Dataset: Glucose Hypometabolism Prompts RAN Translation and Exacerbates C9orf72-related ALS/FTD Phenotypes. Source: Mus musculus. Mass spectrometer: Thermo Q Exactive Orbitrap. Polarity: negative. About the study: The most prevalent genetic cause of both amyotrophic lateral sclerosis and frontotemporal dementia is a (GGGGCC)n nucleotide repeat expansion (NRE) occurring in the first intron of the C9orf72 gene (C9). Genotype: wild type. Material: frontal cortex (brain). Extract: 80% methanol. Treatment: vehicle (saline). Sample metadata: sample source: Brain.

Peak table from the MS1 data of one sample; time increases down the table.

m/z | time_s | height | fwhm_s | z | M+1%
159.066 | 691 | 5.8e4 | 22 | - | -
113.036 | 691 | 5.6e4 | 22 | - | -
273.986 | 691 | 5.4e4 | 6 | - | -
166.050 | 691 | 5.0e4 | 17 | - | -
185.082 | 691 | 5.0e4 | 23 | - | -
469.077 | 691 | 4.4e4 | 10 | - | -
162.041 | 691 | 4.3e4 | 7 | - | -
294.993 | 691 | 3.0e4 | 12 | - | -
129.031 | 691 | 2.4e4 | 16 | - | -
463.049 | 693 | 1.9e5 | 12 | 1 | 21
203.067 | 693 | 1.0e5 | 7 | - | -
361.007 | 693 | 7.9e4 | 10 | - | -
360.015 | 693 | 7.9e4 | 7 | - | -
505.107 | 693 | 6.4e4 | 5 | - | -
447.003 | 693 | 6.3e4 | 11 | - | -
394.067 | 693 | 6.3e4 | 10 | - | -
139.015 | 693 | 5.7e4 | 22 | - | -
173.045 | 693 | 5.6e4 | 18 | - | -
239.017 | 693 | 5.5e4 | 11 | - | -
535.117 | 693 | 5.0e4 | 7 | - | -
582.143 | 693 | 4.2e4 | 7 | - | -
118.023 | 693 | 4.0e4 | 29 | - | -
190.007 | 693 | 3.7e4 | 11 | - | -
273.053 | 694 | 1.6e5 | 8 | - | -
465.065 | 694 | 1.5e5 | 10 | - | -
414.056 | 694 | 1.2e5 | 10 | - | -
133.014 | 694 | 7.7e4 | 28 | - | -
436.038 | 694 | 7.6e4 | 7 | - | -
123.020 | 694 | 6.6e4 | 19 | - | -
217.082 | 694 | 6.0e4 | 8 | - | -
577.057 | 694 | 5.5e4 | 5 | - | -
137.986 | 694 | 4.9e4 | 16 | - | -
215.056 | 694 | 4.1e4 | 12 | - | -
206.030 | 694 | 3.8e4 | 17 | - | -
122.033 | 694 | 3.7e4 | 11 | - | -
87.020 | 694 | 3.6e4 | 37 | - | -
144.066 | 695 | 3.1e5 | 11 | - | -
308.098 | 695 | 2.8e5 | 16 | - | -
243.062 | 695 | 2.4e5 | 11 | - | -
462.101 | 695 | 1.6e5 | 7 | - | -
295.031 | 695 | 1.6e5 | 11 | - | -
140.016 | 695 | 1.4e5 | 13 | - | -
163.025 | 695 | 9.5e4 | 18 | - | -
210.033 | 695 | 7.7e4 | 18 | - | -
355.041 | 695 | 6.7e4 | 8 | - | -
141.030 | 695 | 6.3e4 | 18 | - | -
447.095 | 695 | 6.1e4 | 12 | - | -
377.120 | 695 | 5.4e4 | 6 | - | -
237.124 | 695 | 4.7e4 | 22 | - | -
126.056 | 695 | 4.4e4 | 30 | - | -
115.076 | 695 | 4.1e4 | 17 | - | -
157.005 | 695 | 4.1e4 | 24 | - | -
149.024 | 695 | 3.7e4 | 13 | - | -
140.046 | 695 | 3.2e4 | 18 | - | -
278.087 | 695 | 3.2e4 | 19 | - | -
273.154 | 695 | 2.9e4 | 11 | - | -
170.046 | 696 | 3.0e5 | 8 | - | -
278.034 | 696 | 1.7e5 | 20 | - | -
380.083 | 696 | 1.0e5 | 14 | - | -
468.128 | 696 | 9.9e4 | 14 | - | -
422.049 | 696 | 8.7e4 | 7 | - | -
189.053 | 696 | 8.0e4 | 8 | - | -
123.009 | 696 | 7.9e4 | 23 | - | -
287.064 | 696 | 7.0e4 | 10 | - | -
123.056 | 696 | 5.9e4 | 18 | - | -
151.061 | 696 | 5.5e4 | 16 | - | -
139.007 | 696 | 5.0e4 | 19 | - | -
184.061 | 696 | 4.6e4 | 28 | - | -
276.045 | 696 | 3.7e4 | 10 | - | -
112.015 | 696 | 3.4e4 | 24 | - | -
357.103 | 696 | 3.4e4 | 11 | - | -
138.056 | 696 | 3.3e4 | 10 | - | -
391.020 | 696 | 2.9e4 | 11 | - | -
259.012 | 696 | 2.5e4 | 14 | - | -
378.108 | 697 | 2.7e5 | 10 | 1 | 13
142.016 | 697 | 2.0e5 | 12 | - | -
217.989 | 697 | 2.0e5 | 11 | - | -
444.031 | 697 | 1.1e5 | 8 | - | -
141.009 | 697 | 1.0e5 | 10 | - | -
237.988 | 697 | 8.2e4 | 9 | - | -
144.030 | 697 | 6.8e4 | 30 | - | -
88.988 | 697 | 6.7e4 | 15 | - | -
301.052 | 697 | 6.1e4 | 17 | - | -
219.978 | 697 | 6.0e4 | 9 | - | -
441.067 | 697 | 4.9e4 | 9 | - | -
295.966 | 697 | 4.6e4 | 7 | - | -
125.047 | 697 | 4.3e4 | 16 | - | -
254.015 | 697 | 4.0e4 | 10 | - | -
103.003 | 697 | 3.6e4 | 17 | - | -
257.176 | 697 | 3.6e4 | 21 | - | -
704.087 | 697 | 3.5e4 | 5 | - | -
127.999 | 697 | 3.2e4 | 10 | - | -
351.099 | 697 | 3.1e4 | 15 | - | -
483.075 | 697 | 2.7e4 | 10 | - | -
150.056 | 697 | 2.6e4 | 16 | - | -
115.051 | 697 | 2.5e4 | 15 | - | -
275.125 | 699 | 1.9e5 | 11 | - | -
560.079 | 699 | 1.5e5 | 12 | 1 | 21
266.088 | 699 | 1.3e5 | 11 | - | -
260.088 | 699 | 8.1e4 | 11 | - | -
558.132 | 699 | 8.1e4 | 10 | - | -
125.900 | 699 | 6.6e4 | 16 | - | -
247.039 | 699 | 5.5e4 | 9 | - | -
305.995 | 699 | 4.7e4 | 14 | - | -
233.041 | 699 | 4.5e4 | 9 | - | -
175.988 | 699 | 3.6e4 | 10 | - | -
258.038 | 700 | 3.0e5 | 9 | - | -
99.006 | 700 | 2.6e5 | 25 | - | -
251.052 | 700 | 1.6e5 | 23 | - | -
170.997 | 700 | 1.5e5 | 22 | - | -
337.077 | 700 | 1.4e5 | 10 | - | -
221.024 | 700 | 1.3e5 | 39 | - | -
448.112 | 700 | 9.9e4 | 13 | 1 | 36
99.045 | 700 | 9.8e4 | 9 | - | -
353.072 | 700 | 6.0e4 | 7 | - | -
140.019 | 700 | 5.6e4 | 9 | - | -
265.019 | 700 | 5.3e4 | 7 | - | -
193.023 | 700 | 4.8e4 | 25 | - | -
340.997 | 700 | 4.8e4 | 11 | - | -
181.014 | 700 | 3.7e4 | 9 | - | -
116.983 | 700 | 3.6e4 | 6 | - | -
216.062 | 700 | 3.3e4 | 5 | - | -
342.996 | 700 | 3.1e4 | 5 | - | -
209.009 | 700 | 2.8e4 | 18 | - | -
155.071 | 700 | 2.6e4 | 7 | - | -
168.030 | 700 | 2.3e4 | 10 | - | -
370.030 | 701 | 3.1e5 | 9 | 1 | 10
360.070 | 701 | 1.8e5 | 6 | - | -
172.958 | 701 | 1.8e5 | 23 | - | -
200.056 | 701 | 1.7e5 | 9 | - | -
405.043 | 701 | 1.4e5 | 7 | - | -
333.059 | 701 | 1.2e5 | 7 | - | -
362.049 | 701 | 1.0e5 | 7 | - | -
282.076 | 701 | 8.9e4 | 10 | - | -
140.056 | 701 | 7.7e4 | 13 | - | -
191.056 | 701 | 7.4e4 | 17 | - | -
390.981 | 701 | 5.7e4 | 7 | - | -
270.968 | 701 | 5.3e4 | 6 | - | -
94.030 | 701 | 5.1e4 | 36 | - | -
282.998 | 701 | 4.9e4 | 5 | - | -
183.008 | 701 | 4.8e4 | 5 | - | -
313.004 | 701 | 4.7e4 | 11 | - | -
218.030 | 701 | 4.3e4 | 15 | - | -
372.970 | 701 | 4.2e4 | 12 | - | -
171.139 | 701 | 4.2e4 | 18 | - | -
381.031 | 701 | 3.9e4 | 10 | - | -
273.072 | 701 | 3.5e4 | 7 | - | -
189.040 | 701 | 3.0e4 | 14 | - | -
167.046 | 701 | 2.7e4 | 6 | - | -
171.020 | 701 | 2.5e4 | 18 | - | -
165.030 | 701 | 2.1e4 | 9 | - | -
304.043 | 702 | 3.5e5 | 6 | - | -
363.033 | 702 | 3.3e5 | 5 | - | -
248.983 | 702 | 2.6e5 | 6 | - | -
445.051 | 702 | 2.1e5 | 7 | 1 | 16
312.025 | 702 | 2.0e5 | 9 | - | -
211.001 | 702 | 1.9e5 | 10 | - | -
122.025 | 702 | 1.7e5 | 30 | - | -
326.960 | 702 | 1.7e5 | 6 | - | -
306.989 | 702 | 1.4e5 | 7 | - | -
503.057 | 702 | 1.2e5 | 7 | - | -
478.089 | 702 | 1.2e5 | 6 | - | -
381.043 | 702 | 1.1e5 | 6 | - | -
361.017 | 702 | 1.0e5 | 6 | - | -
212.962 | 702 | 8.8e4 | 6 | - | -
421.038 | 702 | 8.6e4 | 5 | - | -
392.012 | 702 | 7.5e4 | 7 | - | -
536.095 | 702 | 7.0e4 | 7 | - | -
384.966 | 702 | 6.3e4 | 5 | - | -
419.023 | 702 | 4.8e4 | 5 | - | -
194.906 | 702 | 3.7e4 | 6 | - | -
208.018 | 702 | 3.2e4 | 13 | - | -
402.987 | 702 | 3.1e4 | 4 | - | -
109.029 | 702 | 3.1e4 | 9 | - | -
376.065 | 702 | 2.9e4 | 6 | - | -
96.987 | 702 | 2.5e4 | 6 | - | -
343.019 | 703 | 2.8e5 | 6 | - | -
459.031 | 703 | 1.9e5 | 7 | - | -
281.044 | 703 | 1.7e5 | 10 | - | -
311.014 | 703 | 9.1e4 | 7 | - | -
169.098 | 703 | 4.5e4 | 24 | - | -
127.897 | 703 | 4.4e4 | 56 | - | -
166.054 | 703 | 3.9e4 | 19 | - | -
332.985 | 703 | 3.9e4 | 9 | - | -
83.025 | 703 | 3.0e4 | 12 | - | -
460.992 | 703 | 2.7e4 | 6 | - | -
213.026 | 703 | 2.6e4 | 9 | - | -
113.061 | 703 | 2.5e4 | 7 | - | -
94.980 | 705 | 2.9e5 | 29 | - | -
366.067 | 705 | 1.8e5 | 10 | - | -
665.214 | 705 | 7.1e4 | 18 | - | -
98.967 | 705 | 6.9e4 | 19 | - | -
232.979 | 705 | 5.6e4 | 18 | - | -
253.009 | 705 | 4.4e4 | 7 | - | -
153.019 | 705 | 4.3e4 | 17 | - | -
147.946 | 705 | 3.8e4 | 15 | - | -
173.082 | 705 | 3.0e4 | 10 | - | -
112.040 | 706 | 3.3e5 | 5 | - | -
127.003 | 706 | 7.1e4 | 19 | - | -
337.041 | 706 | 5.2e4 | 6 | - | -
